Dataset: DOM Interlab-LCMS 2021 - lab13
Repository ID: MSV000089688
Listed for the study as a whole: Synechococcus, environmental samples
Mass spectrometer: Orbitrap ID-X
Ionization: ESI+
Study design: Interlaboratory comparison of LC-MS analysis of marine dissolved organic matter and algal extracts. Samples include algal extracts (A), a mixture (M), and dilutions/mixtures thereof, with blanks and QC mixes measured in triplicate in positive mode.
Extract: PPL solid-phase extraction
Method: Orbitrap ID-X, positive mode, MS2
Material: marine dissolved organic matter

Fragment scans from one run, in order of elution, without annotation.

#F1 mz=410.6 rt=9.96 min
255.4 (42), 283.4 (35), 301.4 (43), 315.5 (63), 333.5 (35), 333.5 (65), 343.5 (62), 347.5 (40), 361.5 (38), 361.5 (96), 375.6 (91), 393.5 (41), 393.6 (100), 410.6 (36)

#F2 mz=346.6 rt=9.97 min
85.1 (15), 173.3 (15), 201.3 (33), 219.4 (32), 229.3 (13), 237.4 (12), 247.4 (54), 251.4 (21), 261.4 (25), 265.4 (42), 279.4 (100), 280.4 (15), 293.5 (12), 311.5 (13)

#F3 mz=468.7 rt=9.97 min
341.5 (34), 341.5 (33), 359.5 (36), 373.5 (46), 373.6 (42), 391.6 (48), 401.6 (48), 401.6 (55), 419.6 (100), 419.6 (69), 433.6 (61), 433.7 (94), 451.6 (91), 451.7 (62)

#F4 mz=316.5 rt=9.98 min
165.3 (33), 189.3 (18), 205.3 (45), 221.3 (30), 221.4 (16), 223.4 (13), 225.3 (26), 231.4 (15), 235.3 (17), 249.4 (26), 249.4 (68), 267.4 (47), 267.4 (100), 299.4 (17)

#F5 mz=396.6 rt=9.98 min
273.4 (36), 277.4 (54), 287.4 (47), 293.4 (57), 301.4 (41), 305.5 (35), 319.5 (52), 325.5 (42), 343.5 (40), 347.5 (58), 347.5 (87), 361.6 (96), 379.6 (94), 379.6 (100)

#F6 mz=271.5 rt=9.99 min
67.1 (13), 81.2 (17), 93.2 (14), 95.2 (19), 97.2 (16), 109.2 (16), 111.2 (20), 133.2 (14), 135.3 (21), 175.3 (100), 193.4 (17), 221.4 (16), 239.4 (20), 271.6 (34)

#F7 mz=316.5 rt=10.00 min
123.2 (10), 153.2 (16), 165.3 (16), 189.3 (12), 205.3 (20), 221.3 (15), 221.4 (17), 225.3 (11), 231.4 (15), 235.3 (10), 249.4 (12), 249.4 (56), 267.4 (18), 267.4 (100)

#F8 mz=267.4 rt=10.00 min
123.2 (63), 147.2 (29), 153.2 (35), 161.3 (28), 165.3 (27), 189.3 (43), 207.3 (32), 207.3 (94), 226.4 (29), 231.4 (34), 235.4 (78), 249.4 (66), 253.4 (49), 267.4 (100)

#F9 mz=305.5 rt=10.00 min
113.2 (100), 114.2 (63), 122.2 (18), 129.1 (15), 157.3 (9), 185.3 (8), 193.3 (9), 225.3 (7), 245.4 (8), 275.4 (7), 287.4 (10), 305.4 (11), 305.5 (23), 305.6 (56)

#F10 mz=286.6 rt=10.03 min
57.1 (9), 71.2 (5), 86.1 (25), 100.2 (8), 111.2 (5), 113.2 (39), 167.3 (5), 198.3 (4), 237.4 (6), 255.4 (10), 268.5 (100), 269.5 (4), 286.6 (52), 286.6 (9)

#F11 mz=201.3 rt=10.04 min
57.1 (46), 67.1 (22), 81.2 (74), 95.2 (16), 123.2 (12), 123.2 (100), 133.2 (8), 151.2 (8), 169.3 (8), 173.3 (7), 173.5 (7), 187.3 (14), 201.3 (8), 201.3 (8)

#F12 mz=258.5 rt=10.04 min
57.1 (7), 58.1 (14), 71.2 (8), 74.2 (8), 76.2 (17), 93.2 (7), 107.2 (9), 167.3 (7), 173.5 (11), 199.3 (8), 208.3 (8), 226.4 (12), 226.4 (19), 258.5 (100)

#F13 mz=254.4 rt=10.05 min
55.1 (5), 69.1 (4), 81.2 (5), 83.1 (5), 85.0 (6), 91.1 (9), 93.2 (4), 95.2 (7), 107.2 (4), 138.3 (4), 198.3 (100), 208.4 (6), 254.4 (46), 254.5 (13)

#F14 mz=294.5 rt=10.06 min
57.1 (20), 69.1 (2), 73.1 (2), 95.1 (3), 155.3 (3), 171.3 (100), 172.3 (3), 203.3 (2), 263.4 (3)

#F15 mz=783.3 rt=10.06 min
173.5 (11), 173.5 (9), 270.5 (3), 288.6 (100), 289.6 (19), 290.6 (3)

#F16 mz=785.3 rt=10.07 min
173.5 (8), 173.5 (14), 288.6 (100), 289.6 (25), 527.8 (2), 708.5 (2)

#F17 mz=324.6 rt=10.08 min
115.2 (6), 121.2 (5), 148.3 (9), 149.3 (58), 150.3 (5), 173.5 (10), 187.3 (6), 233.3 (6), 247.4 (7), 265.4 (6), 275.4 (5), 289.5 (5), 307.5 (6), 324.6 (100)

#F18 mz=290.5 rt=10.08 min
88.2 (4), 121.2 (4), 139.2 (11), 145.2 (5), 163.3 (15), 167.3 (11), 181.3 (5), 191.3 (13), 195.3 (5), 209.3 (27), 227.4 (51), 241.4 (30), 272.6 (5), 290.6 (100)

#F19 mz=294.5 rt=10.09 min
57.1 (22), 69.1 (12), 73.1 (10), 95.1 (6), 97.2 (7), 129.2 (6), 131.2 (9), 155.3 (16), 171.3 (100), 173.5 (5), 203.3 (3), 263.4 (3), 263.4 (6), 277.5 (3)

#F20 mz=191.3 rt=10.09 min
67.1 (9), 91.1 (8), 106.1 (27), 107.2 (8), 117.2 (9), 125.2 (10), 131.2 (19), 145.2 (20), 149.2 (16), 163.3 (35), 173.3 (15), 173.5 (24), 173.5 (60), 191.3 (100)

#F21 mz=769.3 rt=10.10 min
143.7 (3), 173.5 (7), 173.5 (36), 178.8 (3), 195.3 (3), 230.5 (14), 244.5 (29), 245.5 (6), 288.6 (100), 289.6 (21), 351.4 (4), 362.4 (3), 594.7 (4), 690.3 (4)

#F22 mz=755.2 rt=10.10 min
146.8 (4), 173.5 (4), 173.5 (4), 214.5 (4), 230.5 (11), 231.5 (3), 244.5 (34), 245.5 (7), 288.6 (100), 289.6 (24), 332.8 (3), 382.9 (4), 529.4 (4), 719.5 (4)

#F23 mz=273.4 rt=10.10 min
95.2 (11), 97.2 (14), 121.2 (14), 135.3 (13), 139.2 (40), 145.2 (16), 163.3 (46), 167.3 (39), 181.3 (14), 191.3 (39), 195.3 (13), 209.3 (62), 227.4 (100), 241.4 (13)

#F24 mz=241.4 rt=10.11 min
93.2 (18), 97.2 (35), 121.2 (35), 125.2 (26), 131.2 (17), 135.3 (20), 139.2 (92), 145.2 (31), 163.3 (52), 167.3 (48), 181.3 (27), 191.3 (58), 209.3 (100), 227.4 (66)

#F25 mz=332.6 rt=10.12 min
70.1 (3), 71.2 (1), 88.2 (9), 102.2 (5), 149.2 (1), 173.5 (2), 205.3 (1), 270.5 (43), 271.6 (6), 273.4 (1), 301.4 (1), 314.6 (2), 332.6 (100)

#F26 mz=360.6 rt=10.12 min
95.2 (13), 109.2 (12), 247.4 (12), 251.4 (15), 265.4 (25), 275.4 (100), 276.4 (24), 293.5 (32), 301.4 (12), 307.5 (49), 325.5 (11), 329.5 (14), 343.5 (12), 360.6 (12)

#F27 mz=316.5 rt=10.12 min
111.2 (10), 111.2 (10), 165.3 (7), 171.3 (10), 185.3 (13), 203.3 (10), 213.3 (11), 221.4 (37), 231.4 (31), 239.4 (8), 249.4 (61), 250.4 (8), 267.4 (100), 268.4 (10)

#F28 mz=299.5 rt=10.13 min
81.2 (15), 83.2 (30), 111.2 (19), 111.2 (33), 133.2 (15), 157.2 (15), 185.3 (19), 203.3 (28), 213.3 (17), 221.4 (51), 231.4 (37), 249.4 (100), 267.4 (56), 299.5 (16)

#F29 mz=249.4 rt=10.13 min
59.1 (30), 85.0 (100), 93.2 (14), 103.1 (25), 126.1 (50), 144.1 (42), 161.3 (14), 167.2 (13), 189.3 (14), 189.3 (25), 203.3 (15), 231.4 (17), 249.4 (14), 249.4 (46)

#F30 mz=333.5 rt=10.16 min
95.1 (9), 165.2 (6), 173.5 (15), 213.3 (7), 241.4 (7), 255.4 (6), 271.6 (35), 273.4 (9), 301.4 (12), 315.5 (7), 315.5 (9), 333.5 (27), 333.5 (14), 333.6 (100)

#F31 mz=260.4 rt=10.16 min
74.1 (6), 81.2 (6), 123.2 (6), 133.2 (7), 147.3 (26), 151.3 (11), 165.3 (44), 175.3 (19), 193.3 (100), 197.3 (14), 211.3 (10), 225.4 (75), 229.4 (5), 243.4 (10)

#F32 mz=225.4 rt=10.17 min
81.2 (23), 95.2 (18), 109.2 (19), 118.1 (17), 119.2 (16), 133.2 (21), 147.3 (37), 151.3 (62), 165.3 (73), 175.3 (28), 193.3 (100), 207.3 (16), 225.4 (45), 225.4 (45)

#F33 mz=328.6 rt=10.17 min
69.1 (3), 81.2 (5), 95.2 (5), 98.2 (3), 99.2 (5), 123.2 (5), 135.3 (3), 140.2 (30), 141.2 (5), 158.3 (100), 159.3 (6), 176.3 (49), 310.5 (13), 328.6 (49)

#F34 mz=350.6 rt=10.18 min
151.2 (18), 213.3 (14), 231.4 (16), 245.4 (16), 259.4 (14), 273.4 (31), 287.4 (13), 291.4 (15), 301.4 (16), 315.5 (17), 319.5 (17), 333.5 (30), 333.5 (17), 350.6 (100)

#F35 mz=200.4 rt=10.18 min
56.0 (41), 57.1 (31), 71.2 (16), 74.2 (10), 81.2 (36), 115.1 (36), 118.1 (15), 123.2 (20), 138.1 (40), 151.2 (12), 159.1 (24), 173.5 (29), 200.3 (100), 200.4 (40)

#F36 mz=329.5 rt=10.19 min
81.2 (7), 95.2 (6), 99.2 (5), 123.2 (6), 140.2 (25), 141.2 (5), 141.3 (23), 158.3 (100), 159.3 (75), 176.3 (48), 177.3 (36), 247.4 (7), 311.5 (21), 329.6 (89)

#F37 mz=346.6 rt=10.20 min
125.2 (9), 149.2 (36), 173.5 (11), 201.3 (8), 219.4 (17), 229.3 (14), 247.4 (97), 248.4 (10), 265.4 (32), 266.4 (9), 279.4 (100), 280.4 (16), 297.5 (9), 329.5 (9)

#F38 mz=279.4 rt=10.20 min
121.2 (2), 149.2 (3), 149.2 (9), 159.3 (3), 201.2 (11), 201.3 (4), 219.3 (33), 219.3 (2), 219.4 (4), 229.3 (2), 247.4 (12), 279.4 (100), 279.4 (6), 279.5 (2)

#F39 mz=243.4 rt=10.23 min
67.1 (8), 81.2 (23), 91.1 (10), 105.2 (13), 119.2 (14), 121.2 (9), 123.2 (15), 133.2 (7), 147.3 (69), 157.3 (16), 165.3 (34), 175.3 (23), 193.3 (16), 229.4 (100)

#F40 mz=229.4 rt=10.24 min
67.1 (13), 81.2 (40), 91.1 (18), 105.2 (22), 119.2 (22), 121.2 (15), 123.2 (23), 133.2 (11), 147.3 (100), 157.3 (25), 165.3 (47), 175.3 (30), 211.3 (24), 229.4 (81)

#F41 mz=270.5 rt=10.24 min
57.1 (8), 70.1 (3), 71.2 (5), 81.2 (3), 88.2 (21), 95.2 (3), 147.3 (8), 165.3 (4), 189.3 (3), 207.3 (4), 211.3 (3), 229.4 (15), 239.4 (9), 270.5 (100)

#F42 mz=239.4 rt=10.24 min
67.1 (13), 81.2 (15), 93.2 (12), 95.2 (17), 109.2 (20), 119.2 (14), 123.2 (13), 161.3 (26), 179.3 (14), 189.3 (16), 197.3 (12), 207.3 (49), 211.4 (21), 239.4 (100)

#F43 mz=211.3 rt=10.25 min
67.1 (32), 81.2 (77), 91.1 (42), 95.2 (23), 105.2 (41), 119.2 (44), 121.2 (24), 123.2 (26), 133.2 (30), 147.3 (100), 151.3 (30), 157.3 (37), 165.3 (29), 175.3 (33)

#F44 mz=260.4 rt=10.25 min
81.2 (7), 105.2 (5), 119.2 (6), 121.2 (4), 123.2 (6), 147.3 (33), 157.3 (6), 165.3 (19), 175.3 (10), 193.3 (10), 211.3 (3), 225.4 (4), 229.4 (100), 243.4 (8)

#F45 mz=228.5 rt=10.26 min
57.1 (14), 67.1 (13), 81.2 (37), 91.1 (16), 105.2 (20), 119.2 (21), 121.2 (13), 123.2 (23), 147.3 (100), 157.3 (24), 165.3 (45), 175.3 (27), 211.3 (25), 228.5 (100)

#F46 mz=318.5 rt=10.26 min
81.2 (34), 95.2 (33), 107.2 (14), 109.2 (20), 121.2 (23), 145.2 (12), 187.3 (100), 189.4 (16), 205.4 (93), 207.4 (13), 223.4 (26), 237.4 (70), 251.4 (17), 283.5 (14)

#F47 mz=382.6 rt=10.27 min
173.5 (21), 231.3 (22), 287.4 (41), 305.5 (25), 315.5 (26), 319.5 (25), 323.5 (26), 333.5 (20), 333.5 (42), 347.5 (90), 365.5 (24), 365.6 (100), 366.6 (22), 382.6 (44)

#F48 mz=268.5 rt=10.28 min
57.1 (5), 86.1 (9), 95.2 (5), 100.2 (20), 107.2 (5), 109.2 (3), 121.2 (4), 149.2 (4), 173.5 (16), 177.3 (4), 191.3 (4), 195.3 (6), 209.3 (5), 268.5 (100)

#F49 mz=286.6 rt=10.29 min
86.1 (7), 100.2 (12), 268.5 (100), 269.5 (6), 286.6 (33)

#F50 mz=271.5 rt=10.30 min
58.1 (59), 95.2 (36), 123.2 (34), 133.2 (37), 147.3 (50), 161.3 (71), 171.3 (40), 189.3 (66), 207.3 (100), 230.5 (55), 235.4 (98), 239.4 (70), 271.4 (48), 271.6 (58)

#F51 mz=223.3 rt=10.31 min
93.2 (6), 114.1 (18), 132.1 (6), 142.1 (6), 149.2 (100), 149.2 (6), 155.1 (11), 160.1 (6), 163.3 (12), 173.5 (8), 177.2 (17), 183.2 (6), 223.3 (6), 223.4 (12)

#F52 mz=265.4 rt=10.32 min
55.1 (7), 69.1 (7), 81.2 (13), 83.2 (9), 93.2 (8), 95.2 (14), 107.2 (9), 121.2 (10), 163.3 (15), 173.5 (6), 180.4 (42), 208.4 (20), 226.4 (100), 235.4 (7)

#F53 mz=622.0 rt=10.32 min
111.2 (2), 119.2 (2), 146.8 (2), 151.2 (2), 173.5 (3), 214.5 (23), 215.5 (3), 219.0 (2), 513.7 (2), 573.8 (2), 604.9 (2), 621.9 (7), 622.0 (2), 622.0 (100)

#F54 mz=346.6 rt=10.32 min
111.2 (7), 201.3 (7), 209.4 (9), 219.4 (11), 229.3 (5), 237.4 (50), 238.4 (7), 247.4 (10), 265.4 (100), 266.4 (16), 279.4 (5), 297.5 (7), 329.5 (4), 346.5 (5)

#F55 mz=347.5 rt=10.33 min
81.2 (12), 113.2 (16), 213.3 (16), 237.4 (14), 238.4 (44), 255.4 (11), 265.4 (17), 266.4 (100), 287.4 (12), 287.4 (12), 315.5 (11), 329.5 (11), 347.5 (12), 347.5 (42)

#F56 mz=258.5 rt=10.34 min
55.1 (6), 69.1 (6), 81.2 (12), 83.2 (11), 95.2 (10), 97.2 (8), 107.2 (9), 121.2 (8), 163.3 (22), 173.3 (8), 180.4 (21), 181.3 (12), 198.4 (5), 226.4 (100)

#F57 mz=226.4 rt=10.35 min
55.1 (34), 69.1 (25), 81.2 (38), 83.2 (40), 93.2 (18), 95.2 (34), 97.2 (22), 107.2 (24), 121.2 (22), 163.3 (40), 180.4 (82), 198.4 (18), 208.4 (35), 226.4 (100)

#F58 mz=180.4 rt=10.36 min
57.0 (100), 93.2 (7), 98.1 (21), 99.1 (6), 114.1 (10), 116.1 (10), 117.1 (17), 120.2 (23), 139.2 (6), 140.1 (16), 173.5 (10), 173.5 (5), 180.3 (6), 180.4 (47)

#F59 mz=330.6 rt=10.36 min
87.1 (56), 88.2 (22), 95.2 (6), 139.2 (11), 171.3 (9), 226.4 (7), 235.4 (10), 245.4 (8), 263.4 (16), 270.5 (30), 271.4 (7), 281.5 (17), 330.4 (13), 330.6 (100)

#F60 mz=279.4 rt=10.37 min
131.2 (3), 149.2 (3), 173.5 (4), 187.3 (3), 201.3 (5), 219.3 (41), 219.3 (3), 219.4 (8), 220.3 (3), 247.4 (4), 251.4 (6), 261.4 (3), 279.4 (100), 279.4 (10)

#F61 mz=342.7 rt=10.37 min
81.2 (9), 173.5 (12), 233.3 (12), 240.5 (13), 265.4 (9), 279.4 (20), 283.4 (10), 293.4 (13), 293.5 (12), 301.5 (13), 325.5 (10), 342.5 (22), 342.7 (78), 342.7 (100)

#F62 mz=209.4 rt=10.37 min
79.1 (13), 81.2 (10), 85.0 (71), 86.0 (14), 93.2 (22), 103.1 (17), 107.2 (20), 121.2 (13), 126.1 (24), 144.1 (14), 149.2 (21), 173.5 (12), 209.3 (12), 209.4 (100)

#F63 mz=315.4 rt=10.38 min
81.2 (6), 149.2 (7), 159.3 (9), 187.3 (7), 205.3 (15), 223.4 (6), 233.3 (8), 237.4 (6), 241.3 (100), 242.3 (7), 265.4 (9), 283.4 (32), 315.5 (10), 315.5 (10)

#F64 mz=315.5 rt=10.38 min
81.2 (11), 95.2 (11), 149.2 (11), 159.3 (17), 205.3 (22), 219.4 (14), 233.3 (15), 237.4 (12), 241.3 (100), 242.3 (15), 265.4 (24), 283.4 (40), 315.5 (15), 315.5 (22)

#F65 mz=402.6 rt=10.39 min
165.3 (11), 247.4 (11), 261.4 (13), 261.4 (22), 275.4 (17), 293.4 (11), 303.5 (100), 304.5 (14), 321.5 (10), 335.5 (38), 353.5 (26), 353.5 (14), 402.6 (16), 402.7 (89)

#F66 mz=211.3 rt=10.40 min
55.1 (16), 81.2 (33), 95.1 (16), 95.2 (25), 105.2 (17), 109.2 (19), 123.2 (24), 123.2 (18), 129.1 (18), 133.2 (31), 151.3 (23), 179.3 (19), 183.3 (100), 211.3 (27)

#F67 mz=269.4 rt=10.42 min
93.2 (7), 107.2 (22), 111.2 (7), 121.2 (9), 135.2 (10), 139.2 (13), 149.2 (13), 167.3 (36), 177.3 (10), 181.3 (12), 195.3 (100), 209.3 (17), 237.3 (55), 269.4 (15)

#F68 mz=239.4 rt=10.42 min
57.1 (25), 81.2 (26), 95.2 (20), 107.2 (14), 109.2 (20), 119.2 (19), 123.2 (15), 161.3 (20), 163.3 (16), 165.3 (15), 179.3 (24), 207.3 (39), 211.4 (16), 239.4 (100)

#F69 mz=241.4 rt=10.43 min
67.1 (24), 83.1 (38), 93.2 (21), 111.2 (100), 111.2 (29), 121.2 (20), 135.3 (33), 145.2 (22), 153.3 (75), 163.3 (70), 181.3 (84), 191.3 (61), 209.3 (38), 227.4 (39)

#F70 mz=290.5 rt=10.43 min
111.2 (26), 112.2 (18), 154.3 (23), 163.3 (12), 164.3 (38), 181.3 (20), 182.3 (54), 191.3 (14), 192.3 (62), 209.3 (14), 210.3 (69), 227.4 (22), 228.4 (100), 242.4 (81)

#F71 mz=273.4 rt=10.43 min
83.1 (11), 109.2 (11), 111.2 (50), 111.2 (14), 121.2 (12), 135.3 (19), 145.2 (11), 153.3 (38), 163.3 (45), 181.3 (62), 191.3 (65), 209.3 (25), 227.4 (100), 241.4 (11)

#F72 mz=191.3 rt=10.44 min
79.1 (23), 91.1 (24), 93.2 (29), 107.2 (24), 119.2 (17), 121.2 (18), 131.2 (42), 135.3 (18), 145.2 (41), 149.2 (15), 163.3 (81), 173.3 (27), 191.3 (100), 191.3 (35)

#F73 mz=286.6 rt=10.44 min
57.1 (4), 58.1 (19), 71.2 (2), 118.2 (22), 255.4 (1), 268.5 (1), 286.6 (100)

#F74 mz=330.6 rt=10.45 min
87.1 (16), 137.2 (12), 137.2 (11), 217.4 (9), 227.4 (9), 235.4 (26), 245.4 (19), 263.4 (98), 264.4 (14), 270.5 (14), 281.5 (100), 282.5 (15), 313.5 (8), 330.6 (32)

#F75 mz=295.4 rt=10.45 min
95.2 (7), 123.2 (8), 137.2 (9), 157.3 (8), 161.3 (8), 163.2 (8), 217.4 (13), 235.4 (31), 245.4 (15), 263.4 (9), 263.4 (49), 277.5 (9), 295.4 (100), 295.5 (9)

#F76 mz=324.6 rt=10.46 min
59.1 (100), 95.2 (4), 115.2 (3), 115.2 (8), 117.2 (5), 173.3 (20), 173.5 (5), 229.4 (5), 247.4 (5), 271.4 (4), 275.4 (4), 293.4 (5), 307.5 (4), 307.6 (13)

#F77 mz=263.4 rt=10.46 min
119.2 (22), 123.2 (17), 161.3 (26), 175.3 (17), 189.3 (19), 203.3 (39), 203.3 (22), 217.4 (19), 227.4 (18), 231.3 (23), 235.4 (34), 245.4 (25), 263.4 (16), 263.4 (100)

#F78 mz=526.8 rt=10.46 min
173.5 (20), 427.6 (9), 431.6 (10), 445.6 (11), 459.7 (9), 477.6 (12), 477.7 (19), 478.7 (9), 491.7 (13), 491.8 (10), 508.9 (49), 509.7 (9), 509.9 (9), 526.9 (100)

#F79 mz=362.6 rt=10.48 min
91.1 (13), 129.2 (12), 173.5 (14), 174.3 (41), 192.3 (100), 193.3 (12), 210.3 (74), 285.4 (16), 303.5 (13), 321.5 (13), 331.5 (12), 345.5 (19), 362.6 (54), 362.6 (21)

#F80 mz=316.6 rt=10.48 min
70.1 (3), 71.2 (7), 85.2 (3), 88.2 (9), 106.2 (25), 207.3 (2), 316.6 (100), 316.7 (1)

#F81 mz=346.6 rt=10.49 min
95.1 (5), 163.3 (6), 205.3 (18), 219.4 (8), 223.4 (7), 237.4 (40), 238.4 (5), 247.4 (89), 248.4 (13), 265.4 (15), 279.4 (100), 280.4 (18), 297.5 (9), 311.5 (12)

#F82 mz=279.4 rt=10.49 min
95.1 (7), 107.2 (8), 111.2 (7), 135.2 (13), 159.3 (7), 173.5 (8), 201.3 (8), 205.3 (11), 219.3 (46), 219.4 (11), 237.4 (6), 247.4 (73), 279.4 (100), 279.4 (17)

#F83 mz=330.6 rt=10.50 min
70.1 (3), 87.1 (58), 88.2 (8), 102.2 (4), 217.4 (3), 235.4 (5), 244.5 (4), 245.4 (5), 263.4 (11), 269.5 (4), 270.5 (49), 271.6 (5), 281.5 (9), 330.6 (100)

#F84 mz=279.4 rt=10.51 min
95.1 (3), 107.2 (3), 109.2 (3), 111.2 (3), 135.2 (4), 159.3 (3), 201.2 (10), 201.3 (4), 205.3 (6), 219.3 (31), 219.4 (5), 247.4 (28), 279.4 (100), 279.4 (11)

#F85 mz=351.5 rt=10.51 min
107.2 (9), 163.2 (9), 173.3 (9), 199.3 (10), 217.3 (9), 231.4 (12), 259.4 (13), 273.4 (12), 291.4 (10), 301.5 (10), 333.5 (9), 335.5 (9), 351.5 (100), 351.6 (28)

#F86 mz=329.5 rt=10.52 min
87.1 (5), 91.1 (4), 205.3 (3), 235.4 (4), 237.4 (5), 247.4 (12), 263.4 (7), 268.5 (100), 270.5 (6), 279.4 (11), 281.5 (6), 329.5 (4), 329.6 (5), 329.6 (14)

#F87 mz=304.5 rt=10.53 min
81.2 (20), 95.2 (13), 125.2 (16), 135.3 (16), 149.3 (12), 159.3 (41), 177.3 (98), 179.3 (10), 205.3 (15), 209.4 (100), 223.4 (15), 237.4 (10), 255.4 (30), 287.5 (8)

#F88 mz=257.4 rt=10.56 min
81.2 (6), 95.2 (7), 105.2 (6), 119.2 (11), 123.2 (9), 133.2 (7), 161.3 (44), 171.3 (6), 179.3 (20), 189.3 (15), 207.3 (100), 225.4 (19), 239.4 (6), 243.4 (20)

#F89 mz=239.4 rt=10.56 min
57.1 (35), 81.2 (45), 93.2 (27), 95.2 (36), 105.2 (34), 119.2 (32), 121.2 (30), 133.2 (23), 161.3 (100), 175.3 (24), 189.3 (30), 207.3 (89), 211.4 (59), 239.4 (84)

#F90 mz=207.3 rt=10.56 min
79.1 (12), 81.2 (27), 85.0 (44), 91.1 (19), 93.2 (16), 95.2 (18), 105.2 (32), 119.2 (41), 123.2 (21), 133.2 (23), 147.3 (11), 161.3 (100), 189.3 (22), 207.3 (56)

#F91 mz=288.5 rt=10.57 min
57.1 (6), 81.2 (7), 95.2 (5), 119.2 (4), 121.2 (6), 135.3 (7), 160.3 (7), 175.3 (10), 178.3 (10), 210.4 (7), 211.4 (40), 239.4 (100), 240.4 (6), 288.6 (30)
